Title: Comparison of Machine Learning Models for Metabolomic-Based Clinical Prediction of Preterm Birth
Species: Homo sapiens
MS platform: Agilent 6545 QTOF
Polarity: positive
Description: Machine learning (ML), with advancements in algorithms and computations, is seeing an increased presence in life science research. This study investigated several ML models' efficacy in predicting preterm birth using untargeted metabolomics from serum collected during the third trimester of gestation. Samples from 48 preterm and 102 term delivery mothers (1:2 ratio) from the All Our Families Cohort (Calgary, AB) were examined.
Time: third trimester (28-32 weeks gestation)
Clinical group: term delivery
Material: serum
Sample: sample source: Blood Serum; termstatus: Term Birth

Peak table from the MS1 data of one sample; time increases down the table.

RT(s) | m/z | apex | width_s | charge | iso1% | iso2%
436 | 57.069 | 2.2e3 | 4 | - | - | -
436 | 109.101 | 1.3e3 | 4 | - | - | -
436 | 538.251 | 1.0e3 | 3 | - | - | -
436 | 405.078 | 6.7e2 | 4 | - | - | -
436 | 459.290 | 6.3e2 | 4 | - | - | -
436 | 318.075 | 6.0e2 | 4 | - | - | -
436 | 188.000 | 2.0e3 | 4 | - | - | -
436 | 313.096 | 2.0e3 | 5 | - | - | -
436 | 265.140 | 1.2e3 | 7 | - | - | -
436 | 371.098 | 8.3e2 | 4 | - | - | -
436 | 246.118 | 7.8e2 | 3 | - | - | -
436 | 411.161 | 3.3e3 | 3 | 1 | 17 | -
436 | 327.140 | 1.2e3 | 6 | - | - | -
436 | 190.000 | 7.5e2 | 5 | - | - | -
436 | 112.990 | 7.4e2 | 5 | - | - | -
436 | 86.517 | 6.1e2 | 6 | - | - | -
437 | 208.169 | 9.0e2 | 4 | - | - | -
437 | 249.109 | 2.2e3 | 5 | 1 | 14 | -
437 | 462.261 | 5.8e2 | 8 | - | - | -
438 | 499.250 | 4.4e3 | 4 | 1 | 19 | -
438 | 265.176 | 2.0e3 | 9 | - | - | -
438 | 367.135 | 8.5e2 | 4 | - | - | -
438 | 418.234 | 7.0e2 | 9 | - | - | -
438 | 389.249 | 3.3e3 | 10 | - | - | -
438 | 410.288 | 6.9e2 | 3 | - | - | -
439 | 247.130 | 2.8e3 | 4 | 1 | 21 | -
439 | 433.274 | 2.3e3 | 10 | - | - | -
439 | 477.300 | 1.3e3 | 10 | - | - | -
440 | 70.991 | 7.8e2 | 36 | - | - | -
440 | 96.960 | 1.0e3 | 71 | - | - | -
441 | 158.962 | 4.4e3 | 88 | - | - | -
441 | 329.194 | 8.2e2 | 4 | - | - | -
441 | 90.507 | 3.2e3 | 62 | - | - | -
441 | 163.075 | 2.0e3 | 3 | - | - | -
441 | 239.127 | 1.8e3 | 4 | - | - | -
441 | 105.033 | 7.0e2 | 4 | - | - | -
441 | 159.554 | 6.7e2 | 4 | - | - | -
442 | 125.986 | 3.5e3 | 89 | - | - | -
442 | 355.209 | 2.0e3 | 4 | 1 | 22 | -
442 | 206.088 | 1.7e3 | 3 | 2 | 20 | -
442 | 337.198 | 8.3e2 | 7 | - | - | -
442 | 69.994 | 1.7e3 | 9 | - | - | -
442 | 193.119 | 1.3e3 | 6 | - | - | -
442 | 296.255 | 1.2e3 | 3 | - | - | -
442 | 311.182 | 2.4e3 | 4 | 1 | 18 | -
442 | 390.248 | 2.3e3 | 4 | 1 | 21 | -
442 | 391.207 | 1.6e3 | 4 | 1 | 27 | -
442 | 271.049 | 1.6e3 | 3 | - | - | -
442 | 216.098 | 1.5e3 | 3 | - | - | -
442 | 169.053 | 1.4e3 | 3 | - | - | -
442 | 355.143 | 1.3e3 | 2 | - | - | -
442 | 210.079 | 1.3e3 | 3 | - | - | -
442 | 199.180 | 9.1e2 | 3 | - | - | -
443 | 243.054 | 1.2e3 | 3 | - | - | -
443 | 337.161 | 2.4e3 | 5 | 1 | 18 | -
443 | 91.504 | 1.3e3 | 49 | - | - | -
443 | 205.143 | 1.2e3 | 2 | - | - | -
443 | 158.153 | 1.1e3 | 3 | - | - | -
443 | 157.083 | 1.0e3 | 12 | - | - | -
443 | 342.262 | 8.5e2 | 4 | - | - | -
443 | 87.044 | 8.3e2 | 3 | - | - | -
444 | 387.204 | 7.0e2 | 2 | - | - | -
444 | 239.103 | 6.7e2 | 3 | - | - | -
444 | 402.168 | 6.6e2 | 2 | - | - | -
444 | 230.247 | 1.2e3 | 5 | - | - | -
444 | 237.109 | 7.2e2 | 8 | - | - | -
445 | 309.127 | 4.3e3 | 6 | - | - | -
445 | 367.172 | 3.0e3 | 4 | 1 | 19 | -
445 | 605.355 | 7.8e2 | 2 | - | - | -
445 | 57.069 | 3.3e3 | 9 | - | - | -
445 | 315.162 | 1.0e3 | 4 | 2 | 37 | -
445 | 357.192 | 1.0e3 | 4 | 2 | 39 | -
445 | 401.219 | 8.6e2 | 5 | 1 | 38 | -
445 | 283.128 | 6.5e2 | 1 | - | - | -
445 | 563.244 | 6.5e2 | 5 | - | - | -
446 | 371.097 | 4.3e3 | 4 | 1 | 12 | -
446 | 188.000 | 3.4e3 | 7 | 1 | 10 | 64
446 | 248.117 | 2.6e3 | 4 | 2 | 23 | -
446 | 388.087 | 2.5e3 | 5 | - | - | -
446 | 475.256 | 2.1e3 | 4 | 1 | 22 | -
446 | 365.124 | 1.9e3 | 4 | 1 | 22 | 47
446 | 319.082 | 1.6e3 | 6 | - | - | -
446 | 373.663 | 1.3e3 | 5 | - | - | -
446 | 488.225 | 1.1e3 | 4 | 1 | 26 | -
446 | 321.083 | 9.8e2 | 5 | - | - | -
446 | 453.207 | 8.6e2 | 5 | - | - | -
446 | 307.102 | 7.8e2 | 6 | - | - | -
446 | 231.143 | 7.3e2 | 5 | - | - | -
446 | 456.075 | 7.1e2 | 4 | - | - | -
446 | 259.137 | 7.0e2 | 3 | - | - | -
446 | 260.931 | 6.6e2 | 4 | - | - | -
446 | 245.620 | 6.6e2 | 4 | - | - | -
446 | 623.229 | 5.9e2 | 4 | - | - | -
446 | 305.911 | 5.9e2 | 6 | - | - | -
446 | 481.273 | 3.9e3 | 3 | 1 | 19 | -
446 | 230.143 | 3.8e3 | 5 | 2 | 39 | -
446 | 263.123 | 3.3e3 | 7 | 1 | 11 | -
446 | 107.966 | 3.1e3 | 5 | - | - | -
446 | 355.194 | 2.4e3 | 4 | 2 | 38 | -
446 | 109.101 | 1.8e3 | 8 | - | - | -
446 | 405.078 | 1.6e3 | 6 | - | - | -
446 | 243.941 | 1.4e3 | 4 | - | - | -
446 | 369.188 | 1.4e3 | 7 | 2 | 32 | -
446 | 223.049 | 1.3e3 | 4 | - | - | -
446 | 364.116 | 1.1e3 | 7 | - | - | -
446 | 374.166 | 1.0e3 | 5 | 1 | 38 | -
446 | 145.122 | 1.0e3 | 4 | - | - | -
446 | 191.996 | 9.5e2 | 6 | - | - | -
446 | 511.232 | 9.2e2 | 4 | - | - | -
446 | 376.183 | 9.0e2 | 4 | 2 | 37 | -
446 | 606.239 | 8.9e2 | 4 | - | - | -
446 | 574.173 | 8.4e2 | 4 | - | - | -
446 | 226.951 | 8.2e2 | 6 | - | - | -
446 | 505.284 | 5.9e2 | 4 | - | - | -
446 | 377.191 | 5.7e2 | 6 | - | - | -
446 | 183.069 | 2.7e3 | 4 | - | - | -
446 | 349.156 | 2.0e3 | 6 | - | - | -
446 | 512.202 | 1.7e3 | 4 | 1 | 26 | -
446 | 366.181 | 1.6e3 | 4 | 2 | 33 | -
446 | 482.739 | 1.2e3 | 4 | 2 | 70 | -
446 | 456.283 | 1.2e3 | 3 | 2 | 46 | -
446 | 350.217 | 9.1e2 | 3 | - | - | -
446 | 589.248 | 8.1e2 | 4 | - | - | -
446 | 525.254 | 6.9e2 | 4 | - | - | -
447 | 240.129 | 3.6e3 | 4 | 2 | 23 | -
447 | 325.092 | 1.9e3 | 5 | 1 | 18 | -
447 | 297.130 | 1.8e3 | 4 | - | - | -
447 | 356.194 | 1.8e3 | 4 | 2 | 49 | -
447 | 257.106 | 1.7e3 | 5 | 1 | 17 | -
447 | 393.079 | 7.0e2 | 4 | - | - | -
447 | 540.256 | 6.2e2 | 4 | - | - | -
447 | 276.156 | 1.8e3 | 4 | - | - | -
447 | 287.131 | 7.0e2 | 8 | - | - | -
448 | 172.027 | 4.2e3 | 9 | 1 | 6 | -
448 | 175.080 | 1.1e3 | 10 | - | - | -
448 | 290.268 | 2.0e3 | 4 | 1 | 17 | -
448 | 409.182 | 8.1e2 | 5 | - | - | -
448 | 304.150 | 6.5e2 | 8 | - | - | -
448 | 363.139 | 5.8e2 | 5 | - | - | -
448 | 98.975 | 5.7e2 | 9 | - | - | -
448 | 150.072 | 3.9e3 | 9 | 2 | 15 | -
448 | 392.728 | 1.3e3 | 3 | 2 | 60 | -
448 | 249.112 | 6.3e2 | 6 | - | - | -
449 | 245.114 | 2.5e3 | 4 | - | - | -
449 | 129.057 | 1.3e3 | 8 | - | - | -
449 | 112.990 | 1.1e3 | 8 | - | - | -
449 | 292.189 | 9.3e2 | 4 | - | - | -
449 | 156.050 | 6.6e2 | 9 | - | - | -
449 | 339.140 | 6.6e2 | 5 | - | - | -
449 | 369.223 | 6.0e2 | 3 | - | - | -
449 | 313.096 | 1.2e3 | 8 | - | - | -
449 | 289.139 | 8.5e2 | 4 | - | - | -
449 | 361.197 | 6.1e2 | 12 | - | - | -
449 | 170.083 | 2.1e3 | 8 | 2 | 21 | -
449 | 310.200 | 1.2e3 | 4 | - | - | -
449 | 211.168 | 7.0e2 | 4 | - | - | -
449 | 155.106 | 6.3e2 | 5 | - | - | -
449 | 303.155 | 6.0e2 | 4 | - | - | -
450 | 313.197 | 1.9e3 | 5 | 1 | 16 | -
450 | 359.202 | 9.2e2 | 6 | - | - | -
450 | 318.075 | 1.9e3 | 9 | - | - | -
450 | 293.135 | 1.8e3 | 5 | - | - | -
450 | 315.176 | 8.9e2 | 5 | - | - | -
450 | 259.130 | 8.5e2 | 4 | - | - | -
450 | 261.145 | 7.9e2 | 7 | - | - | -
450 | 365.155 | 6.9e2 | 7 | - | - | -
450 | 251.124 | 3.9e3 | 8 | 1 | 14 | -
451 | 263.161 | 2.6e3 | 4 | 1 | 18 | -
451 | 243.158 | 1.1e3 | 3 | - | - | -
451 | 211.130 | 2.2e3 | 4 | - | - | -
451 | 293.171 | 1.7e3 | 8 | - | - | -
451 | 311.146 | 1.1e3 | 6 | - | - | -
451 | 295.186 | 9.6e2 | 4 | - | - | -
451 | 403.229 | 6.7e2 | 10 | - | - | -
451 | 385.182 | 3.9e3 | 4 | 1 | 19 | -
451 | 163.112 | 6.2e2 | 4 | - | - | -
452 | 484.292 | 2.1e3 | 9 | 2 | 52 | -
452 | 277.140 | 1.0e3 | 6 | - | - | -
452 | 233.105 | 1.5e3 | 4 | - | - | -
452 | 550.331 | 1.1e3 | 11 | 2 | 59 | -
452 | 462.780 | 1.1e3 | 10 | - | - | -
452 | 506.304 | 1.7e3 | 10 | 2 | 53 | -
452 | 528.820 | 8.8e2 | 9 | - | - | -
453 | 462.278 | 2.2e3 | 10 | - | - | -
453 | 418.252 | 2.0e3 | 9 | - | - | -
453 | 367.210 | 1.5e3 | 4 | 1 | 21 | -
453 | 212.088 | 1.1e3 | 3 | - | - | -
453 | 272.257 | 7.8e2 | 4 | - | - | -
454 | 440.265 | 2.3e3 | 10 | 1 | 18 | -
454 | 572.343 | 8.6e2 | 10 | 2 | 67 | -
454 | 321.165 | 7.0e2 | 11 | - | - | -
454 | 769.489 | 6.5e2 | 11 | - | - | -
454 | 393.187 | 1.9e3 | 4 | 1 | 21 | -
454 | 528.318 | 1.3e3 | 9 | - | - | -
454 | 594.357 | 6.8e2 | 9 | - | - | -
454 | 396.239 | 1.7e3 | 10 | 2 | 48 | -
454 | 418.754 | 8.8e2 | 9 | - | - | -
454 | 637.411 | 8.7e2 | 9 | - | - | -
454 | 219.135 | 5.9e2 | 7 | - | - | -
455 | 302.213 | 1.8e3 | 3 | 1 | 19 | -
